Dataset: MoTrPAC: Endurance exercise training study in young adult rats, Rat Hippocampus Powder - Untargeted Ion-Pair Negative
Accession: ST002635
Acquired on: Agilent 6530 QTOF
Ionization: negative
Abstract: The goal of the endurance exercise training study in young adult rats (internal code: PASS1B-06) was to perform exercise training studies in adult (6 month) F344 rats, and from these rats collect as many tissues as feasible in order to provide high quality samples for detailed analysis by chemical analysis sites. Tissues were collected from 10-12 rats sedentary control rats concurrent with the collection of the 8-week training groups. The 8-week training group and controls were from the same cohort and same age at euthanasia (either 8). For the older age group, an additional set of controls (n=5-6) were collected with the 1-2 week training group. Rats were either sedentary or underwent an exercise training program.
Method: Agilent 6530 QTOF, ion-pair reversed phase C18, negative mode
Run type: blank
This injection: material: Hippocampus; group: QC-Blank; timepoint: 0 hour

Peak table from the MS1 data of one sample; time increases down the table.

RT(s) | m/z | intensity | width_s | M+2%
153 | 816.930 | 1.4e3 | 30 | -
153 | 796.888 | 9.7e2 | 21 | -
153 | 622.000 | 9.3e2 | 10 | -
153 | 464.014 | 7.7e2 | 17 | -
153 | 860.918 | 7.2e2 | 13 | -
154 | 652.925 | 1.4e3 | 27 | -
154 | 626.878 | 1.4e3 | 21 | -
154 | 856.925 | 1.4e3 | 33 | -
154 | 772.909 | 1.1e3 | 30 | -
154 | 675.953 | 1.1e3 | 48 | -
154 | 531.915 | 1.0e3 | 25 | -
154 | 657.939 | 1.0e3 | 11 | -
154 | 660.943 | 1.0e3 | 17 | -
154 | 700.927 | 9.6e2 | 20 | -
154 | 822.934 | 9.2e2 | 11 | -
154 | 733.928 | 9.0e2 | 20 | -
154 | 695.916 | 8.4e2 | 29 | -
154 | 450.926 | 8.0e2 | 11 | -
154 | 884.984 | 7.7e2 | 9 | -
154 | 854.912 | 7.5e2 | 15 | -
154 | 890.847 | 7.0e2 | 8 | -
155 | 632.888 | 1.6e3 | 12 | -
155 | 644.988 | 1.5e3 | 14 | -
155 | 634.886 | 1.5e3 | 12 | -
155 | 687.910 | 1.3e3 | 25 | -
155 | 714.887 | 1.3e3 | 17 | -
155 | 594.938 | 1.3e3 | 23 | -
155 | 708.882 | 1.1e3 | 28 | -
155 | 778.989 | 1.1e3 | 15 | -
155 | 792.898 | 1.0e3 | 11 | -
155 | 528.905 | 1.0e3 | 19 | -
155 | 648.829 | 9.5e2 | 6 | -
155 | 776.912 | 9.3e2 | 25 | -
155 | 704.969 | 9.3e2 | 26 | -
155 | 876.891 | 9.1e2 | 14 | -
155 | 410.937 | 8.2e2 | 9 | -
155 | 613.986 | 7.5e2 | 7 | -
155 | 665.854 | 7.5e2 | 10 | -
155 | 556.861 | 7.2e2 | 9 | -
155 | 577.939 | 7.1e2 | 10 | -
155 | 960.963 | 6.9e2 | 8 | -
155 | 860.988 | 6.7e2 | 6 | -
156 | 738.951 | 1.7e3 | 10 | -
156 | 554.866 | 1.4e3 | 21 | -
156 | 518.951 | 1.3e3 | 20 | -
156 | 716.949 | 1.2e3 | 8 | -
156 | 630.875 | 1.0e3 | 17 | -
156 | 780.932 | 9.0e2 | 11 | -
156 | 636.970 | 8.5e2 | 16 | -
156 | 820.965 | 8.4e2 | 14 | -
156 | 832.920 | 6.7e2 | 8 | -
157 | 552.885 | 1.5e3 | 52 | -
157 | 636.878 | 1.3e3 | 17 | -
157 | 694.916 | 1.2e3 | 6 | -
157 | 400.979 | 9.1e2 | 16 | -
157 | 869.882 | 8.8e2 | 11 | -
157 | 564.982 | 8.3e2 | 9 | -
157 | 283.263 | 8.1e2 | 5 | -
157 | 669.007 | 8.1e2 | 16 | -
157 | 652.842 | 7.5e2 | 13 | -
158 | 536.909 | 1.3e3 | 17 | -
158 | 578.935 | 1.1e3 | 35 | -
158 | 754.877 | 8.4e2 | 9 | -
158 | 791.883 | 7.6e2 | 6 | -
158 | 159.940 | 7.3e2 | 9 | -
158 | 502.893 | 6.8e2 | 7 | -
159 | 529.922 | 1.7e3 | 29 | -
159 | 762.959 | 1.7e3 | 9 | -
159 | 769.914 | 1.4e3 | 18 | -
159 | 596.952 | 1.2e3 | 24 | -
159 | 574.833 | 1.2e3 | 25 | -
159 | 378.902 | 1.0e3 | 22 | -
159 | 718.884 | 9.5e2 | 4 | -
159 | 726.846 | 9.0e2 | 14 | -
159 | 890.835 | 8.5e2 | 13 | -
159 | 896.936 | 8.5e2 | 13 | -
159 | 539.998 | 8.3e2 | 16 | -
159 | 481.986 | 7.4e2 | 10 | -
159 | 681.963 | 6.6e2 | 12 | -
160 | 532.920 | 1.7e3 | 32 | -
160 | 774.920 | 1.6e3 | 22 | -
160 | 554.873 | 1.4e3 | 26 | -
160 | 628.870 | 1.4e3 | 20 | -
160 | 605.909 | 1.4e3 | 23 | -
160 | 608.907 | 1.2e3 | 15 | -
160 | 712.882 | 1.2e3 | 18 | -
160 | 760.950 | 9.8e2 | 11 | -
160 | 626.871 | 9.4e2 | 12 | -
160 | 851.904 | 9.4e2 | 9 | -
160 | 744.989 | 8.6e2 | 43 | -
160 | 654.840 | 8.3e2 | 20 | -
161 | 429.948 | 1.5e3 | 28 | -
161 | 431.946 | 8.6e2 | 10 | -
161 | 758.948 | 7.6e2 | 10 | -
161 | 745.861 | 7.1e2 | 13 | -
162 | 622.970 | 1.0e3 | 20 | -
162 | 858.908 | 7.5e2 | 5 | -
163 | 534.920 | 2.1e3 | 14 | -
163 | 618.915 | 1.5e3 | 20 | -
163 | 450.919 | 1.1e3 | 26 | -
163 | 530.914 | 1.1e3 | 8 | -
163 | 468.886 | 9.7e2 | 15 | -
163 | 634.947 | 9.7e2 | 22 | -
163 | 612.915 | 9.4e2 | 14 | -
163 | 540.966 | 8.8e2 | 6 | -
163 | 368.920 | 8.6e2 | 12 | -
163 | 748.834 | 8.6e2 | 8 | -
163 | 682.957 | 8.5e2 | 33 | -
163 | 575.945 | 7.2e2 | 8 | -
164 | 692.914 | 1.5e3 | 22 | -
164 | 236.971 | 1.2e3 | 17 | -
164 | 614.980 | 1.1e3 | 10 | -
164 | 556.869 | 8.3e2 | 11 | -
164 | 460.908 | 8.3e2 | 8 | -
164 | 808.858 | 7.8e2 | 7 | -
164 | 662.931 | 7.2e2 | 18 | -
165 | 604.974 | 1.2e3 | 12 | -
165 | 756.944 | 1.0e3 | 25 | -
165 | 410.942 | 8.5e2 | 9 | -
165 | 580.931 | 8.0e2 | 17 | -
166 | 694.908 | 1.4e3 | 6 | -
166 | 812.850 | 8.6e2 | 4 | -
166 | 531.980 | 7.5e2 | 10 | -
166 | 814.838 | 6.8e2 | 9 | -
167 | 708.874 | 1.2e3 | 10 | -
167 | 396.876 | 7.9e2 | 15 | -
167 | 478.981 | 7.8e2 | 13 | -
168 | 492.947 | 1.6e3 | 38 | -
168 | 517.963 | 1.0e3 | 28 | -
168 | 778.984 | 6.8e2 | 11 | -
169 | 522.970 | 9.6e2 | 27 | -
169 | 758.942 | 8.9e2 | 4 | -
169 | 834.891 | 7.8e2 | 11 | -
169 | 714.876 | 7.6e2 | 8 | -
169 | 590.942 | 7.4e2 | 6 | -
169 | 540.926 | 6.8e2 | 4 | -
171 | 644.977 | 9.8e2 | 19 | -
171 | 536.913 | 8.3e2 | 7 | -
172 | 660.917 | 7.5e2 | 11 | -
173 | 514.957 | 1.1e3 | 29 | -
173 | 702.928 | 9.4e2 | 4 | -
173 | 546.864 | 8.2e2 | 9 | -
173 | 528.897 | 7.6e2 | 12 | -
174 | 700.925 | 1.0e3 | 27 | -
174 | 718.887 | 8.8e2 | 7 | -
174 | 730.848 | 7.1e2 | 6 | -
175 | 440.969 | 1.3e3 | 30 | -
175 | 612.904 | 7.3e2 | 11 | -
176 | 626.881 | 7.9e2 | 5 | -
177 | 660.929 | 9.8e2 | 6 | -
177 | 452.917 | 8.3e2 | 5 | -
179 | 287.050 | 9.8e2 | 12 | -
179 | 620.931 | 8.7e2 | 8 | -
180 | 369.053 | 1.2e3 | 9 | -
180 | 504.960 | 1.1e3 | 9 | -
180 | 618.926 | 1.1e3 | 11 | -
180 | 610.914 | 9.7e2 | 10 | -
180 | 736.892 | 8.6e2 | 10 | -
181 | 587.001 | 1.4e3 | 24 | -
181 | 502.966 | 1.3e3 | 10 | -
181 | 460.907 | 8.0e2 | 11 | -
181 | 500.962 | 6.6e2 | 8 | -
182 | 327.004 | 1.5e3 | 11 | -
182 | 522.965 | 8.4e2 | 6 | -
182 | 573.012 | 7.8e2 | 8 | -
182 | 451.056 | 7.2e2 | 6 | -
183 | 566.995 | 1.0e3 | 12 | -
184 | 129.061 | 1.7e3 | 10 | -
184 | 491.009 | 1.1e3 | 16 | -
185 | 482.981 | 1.2e3 | 33 | -
185 | 469.030 | 1.1e3 | 14 | -
185 | 650.928 | 1.0e3 | 21 | -
185 | 568.929 | 9.0e2 | 9 | -
185 | 747.866 | 8.5e2 | 14 | -
186 | 675.948 | 8.9e2 | 22 | -
186 | 604.974 | 8.7e2 | 35 | -
186 | 696.923 | 8.4e2 | 22 | -
186 | 665.862 | 8.1e2 | 10 | -
186 | 818.923 | 7.7e2 | 15 | -
186 | 614.990 | 7.6e2 | 13 | -
186 | 211.063 | 7.5e2 | 10 | -
186 | 678.952 | 6.7e2 | 13 | -
187 | 656.959 | 1.5e3 | 14 | -
187 | 594.941 | 1.1e3 | 17 | -
187 | 796.881 | 8.1e2 | 21 | -
187 | 769.909 | 8.0e2 | 22 | -
187 | 796.956 | 7.5e2 | 5 | -
187 | 214.858 | 7.0e2 | 16 | -
187 | 617.927 | 7.0e2 | 5 | -
188 | 400.977 | 1.0e3 | 9 | -
188 | 517.962 | 1.0e3 | 14 | -
188 | 762.959 | 1.0e3 | 9 | -
188 | 412.935 | 8.0e2 | 19 | -
189 | 217.855 | 1.6e3 | 8 | -
189 | 434.951 | 1.4e3 | 40 | -
189 | 492.945 | 1.2e3 | 9 | -
189 | 732.925 | 1.1e3 | 13 | -
189 | 634.888 | 1.0e3 | 8 | -
189 | 538.927 | 9.0e2 | 9 | -
189 | 792.915 | 8.5e2 | 14 | -
